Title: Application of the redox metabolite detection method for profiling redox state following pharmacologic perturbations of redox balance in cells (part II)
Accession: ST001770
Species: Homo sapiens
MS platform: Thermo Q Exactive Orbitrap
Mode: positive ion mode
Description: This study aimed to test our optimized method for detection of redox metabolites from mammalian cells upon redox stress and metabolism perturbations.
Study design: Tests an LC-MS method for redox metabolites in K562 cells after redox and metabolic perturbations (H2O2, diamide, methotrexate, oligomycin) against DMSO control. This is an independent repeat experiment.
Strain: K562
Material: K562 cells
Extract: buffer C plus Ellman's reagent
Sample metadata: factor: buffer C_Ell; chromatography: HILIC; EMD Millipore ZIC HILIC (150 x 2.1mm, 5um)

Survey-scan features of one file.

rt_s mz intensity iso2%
555 351.055 2.5e5 -
555 175.119 2.2e5 -
555 210.060 2.0e5 -
557 523.048 1.0e6 -
557 501.066 1.0e6 -
557 258.075 8.7e5 -
557 883.148 6.2e5 -
557 383.089 5.4e5 -
557 458.100 5.1e5 -
557 143.048 5.0e5 -
557 368.081 3.3e5 -
557 503.061 2.9e5 -
557 209.076 1.8e5 -
560 265.113 6.8e5 -
560 361.182 6.4e5 -
560 323.144 3.3e5 -
560 868.365 3.2e5 -
560 270.054 1.8e5 -
560 227.102 1.5e5 -
562 134.058 1.0e6 -
562 398.032 9.1e5 -
562 133.055 8.3e5 -
562 113.023 5.4e5 -
562 133.068 3.0e5 -
562 70.029 2.9e5 -
562 301.113 2.7e5 -
562 483.108 2.6e5 -
562 133.020 2.5e5 -
562 111.074 2.1e5 -
562 493.110 1.9e5 -
562 75.100 1.5e5 -
564 147.082 9.6e5 -
564 159.029 5.9e5 -
564 72.044 5.7e5 -
564 190.071 5.1e5 -
564 266.086 4.1e5 -
564 273.018 4.0e5 -
564 111.008 3.7e5 -
564 210.087 2.5e5 -
564 449.050 2.5e5 -
564 132.102 2.1e5 -
564 231.097 2.1e5 -
564 100.076 1.9e5 -
564 119.089 1.8e5 -
564 316.059 9.6e4 -
566 567.049 8.1e5 -
566 375.053 6.9e5 -
566 284.028 5.0e5 -
566 361.056 4.4e5 -
566 551.072 4.3e5 -
566 365.105 3.3e5 -
566 144.982 3.1e5 -
566 281.061 2.7e5 -
566 516.032 2.7e5 -
566 228.111 2.0e5 -
566 360.149 1.8e5 -
566 191.066 1.6e5 -
566 115.039 1.6e5 -
566 161.096 1.4e5 -
566 83.270 1.1e5 -
566 179.106 1.1e5 -
568 204.043 8.2e5 -
568 263.073 5.9e5 -
568 375.040 5.8e5 -
568 391.017 5.6e5 -
568 149.023 5.4e5 -
568 333.176 4.4e5 -
568 267.097 3.9e5 -
568 219.097 3.9e5 -
568 277.199 3.8e5 -
568 274.103 3.3e5 -
568 760.582 3.1e5 -
568 234.077 2.3e5 -
568 214.986 2.3e5 -
568 194.084 2.1e5 -
568 119.085 1.7e5 -
568 99.785 1.6e5 -
568 163.133 1.4e5 -
568 251.000 1.4e5 -
568 544.174 1.4e5 -
568 308.096 9.2e4 -
570 238.045 7.6e5 -
570 162.076 7.2e5 -
570 152.047 4.9e5 -
570 190.107 4.3e5 -
570 264.089 2.8e5 -
570 144.065 2.5e5 -
570 226.180 1.4e5 -
570 334.196 1.3e5 -
572 112.112 3.4e5 -
572 88.076 2.6e5 -
572 536.165 1.9e5 -
575 198.053 6.0e5 -
575 135.101 4.1e5 -
577 184.044 9.7e5 -
577 104.107 7.3e5 -
579 572.186 7.9e5 -
579 166.062 6.9e5 -
579 91.784 4.5e5 -
581 183.733 9.7e5 -
581 184.416 6.8e5 -
581 154.074 4.1e5 -
581 80.973 3.7e5 -
581 71.073 3.7e5 -
583 149.057 7.3e5 -
585 158.045 9.0e5 -
585 158.165 6.5e5 -
585 113.071 2.9e5 -
587 871.198 5.1e5 -
590 420.318 2.0e5 -
592 116.070 5.5e5 -
592 76.459 3.8e5 -
592 837.145 3.3e5 -
592 355.068 3.0e5 -
592 76.457 2.5e5 -
592 345.105 1.8e5 -
594 74.024 5.3e5 -
594 420.331 5.0e5 -
594 274.068 4.6e5 -
594 170.092 3.5e5 -
594 195.123 3.1e5 -
594 272.999 3.0e5 -
594 184.094 2.5e5 -
594 126.266 1.8e5 -
596 505.107 1.0e6 -
596 505.100 9.2e5 -
596 376.026 7.7e5 -
596 157.080 6.6e5 -
596 263.049 3.2e5 -
596 430.037 2.4e5 -
596 158.154 2.2e5 -
596 264.047 1.9e5 -
596 119.085 1.8e5 -
596 132.102 1.8e5 -
596 543.023 1.3e5 -
596 100.112 9.7e4 -
598 716.154 3.4e5 -
598 184.051 1.7e5 -
600 448.047 8.0e5 -
600 760.583 4.1e5 -
600 277.150 3.3e5 -
600 511.096 2.8e5 -
600 417.090 2.4e5 -
600 360.060 2.3e5 -
600 475.094 1.9e5 -
600 256.094 1.8e5 -
600 184.047 1.8e5 -
600 184.020 9.3e4 -
602 105.110 8.1e5 -
602 245.060 7.3e5 -
602 378.070 6.4e5 -
602 700.149 4.5e5 -
602 184.006 4.5e5 -
602 310.112 4.1e5 -
602 927.138 3.9e5 -
602 275.052 2.3e5 -
602 102.128 2.1e5 -
602 264.039 2.0e5 -
602 461.082 1.9e5 -
602 433.330 1.7e5 -
602 122.096 1.7e5 -
602 308.063 1.4e5 -
602 788.613 1.2e5 -
602 136.021 1.2e5 -
602 125.090 9.4e4 -
602 86.060 8.8e4 -
602 129.066 7.7e4 -
605 216.014 1.0e6 -
605 234.024 8.1e5 -
605 212.035 7.6e5 -
605 112.050 6.7e5 -
605 343.112 6.4e5 -
605 845.148 5.9e5 -
605 656.096 5.3e5 -
605 606.144 5.0e5 -
605 184.085 4.4e5 -
605 290.020 4.2e5 -
605 377.098 3.5e5 -
605 431.072 3.3e5 -
605 544.121 2.8e5 -
605 367.077 2.5e5 -
605 325.043 2.3e5 -
605 300.084 2.3e5 -
605 122.995 2.1e5 -
605 867.128 2.1e5 -
605 313.143 1.9e5 -
605 263.054 1.9e5 -
605 321.053 1.5e5 -
605 291.016 1.4e5 -
605 138.102 1.2e5 -
605 391.283 1.1e5 -
607 445.060 1.0e6 -
607 194.032 5.8e5 -
607 325.101 4.8e5 -
607 639.071 4.3e5 -
607 195.016 4.1e5 -
607 90.055 3.7e5 -
607 405.067 3.0e5 -
607 483.045 2.2e5 -
607 757.087 2.0e5 -
